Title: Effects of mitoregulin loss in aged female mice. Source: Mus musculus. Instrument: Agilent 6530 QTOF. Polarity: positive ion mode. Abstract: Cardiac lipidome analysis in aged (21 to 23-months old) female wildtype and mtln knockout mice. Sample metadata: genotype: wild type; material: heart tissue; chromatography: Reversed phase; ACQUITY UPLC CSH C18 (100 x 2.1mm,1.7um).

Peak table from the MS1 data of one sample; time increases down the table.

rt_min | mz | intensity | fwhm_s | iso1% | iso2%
4.00 | 583.127 | 2.2e3 | 45 | - | -
4.01 | 536.108 | 2.1e3 | 35 | - | -
4.01 | 923.052 | 2.0e3 | 4 | - | -
4.01 | 555.370 | 1.9e3 | 20 | - | -
4.01 | 205.081 | 1.8e3 | 38 | - | -
4.02 | 266.171 | 9.2e3 | 5 | 14 | -
4.02 | 575.374 | 5.9e3 | 21 | - | -
4.02 | 238.099 | 4.0e3 | 74 | - | -
4.02 | 444.380 | 3.8e3 | 4 | - | -
4.02 | 234.204 | 2.6e3 | 5 | - | -
4.02 | 460.699 | 2.2e3 | 16 | - | -
4.03 | 459.416 | 2.2e4 | 5 | 34 | 6
4.03 | 193.158 | 2.0e4 | 5 | - | -
4.03 | 208.169 | 1.9e4 | 5 | - | -
4.03 | 777.653 | 1.6e4 | 4 | 48 | 14
4.03 | 209.159 | 1.6e4 | 5 | - | -
4.03 | 175.147 | 1.3e4 | 4 | 17 | -
4.03 | 221.174 | 1.3e4 | 5 | - | -
4.03 | 386.326 | 1.3e4 | 5 | 24 | -
4.03 | 198.184 | 1.1e4 | 4 | 19 | -
4.03 | 191.143 | 1.1e4 | 4 | 23 | -
4.03 | 368.316 | 9.3e3 | 4 | 25 | -
4.03 | 173.132 | 8.9e3 | 5 | 21 | -
4.03 | 445.394 | 7.0e3 | 5 | 29 | -
4.03 | 392.334 | 6.8e3 | 5 | - | -
4.03 | 430.365 | 6.7e3 | 6 | - | -
4.03 | 629.509 | 6.6e3 | 4 | 39 | -
4.03 | 486.435 | 5.9e3 | 4 | - | -
4.03 | 109.100 | 5.1e3 | 4 | - | -
4.03 | 222.180 | 5.0e3 | 5 | - | -
4.03 | 210.179 | 4.8e3 | 5 | - | -
4.03 | 822.514 | 4.5e3 | 5 | - | -
4.03 | 406.296 | 4.4e3 | 4 | - | -
4.03 | 402.324 | 4.2e3 | 3 | - | -
4.03 | 823.535 | 4.0e3 | 19 | - | -
4.03 | 163.147 | 3.9e3 | 4 | - | -
4.03 | 441.789 | 3.5e3 | 40 | - | -
4.03 | 194.158 | 3.4e3 | 4 | - | -
4.03 | 249.171 | 2.9e3 | 4 | - | -
4.03 | 242.175 | 2.9e3 | 5 | - | -
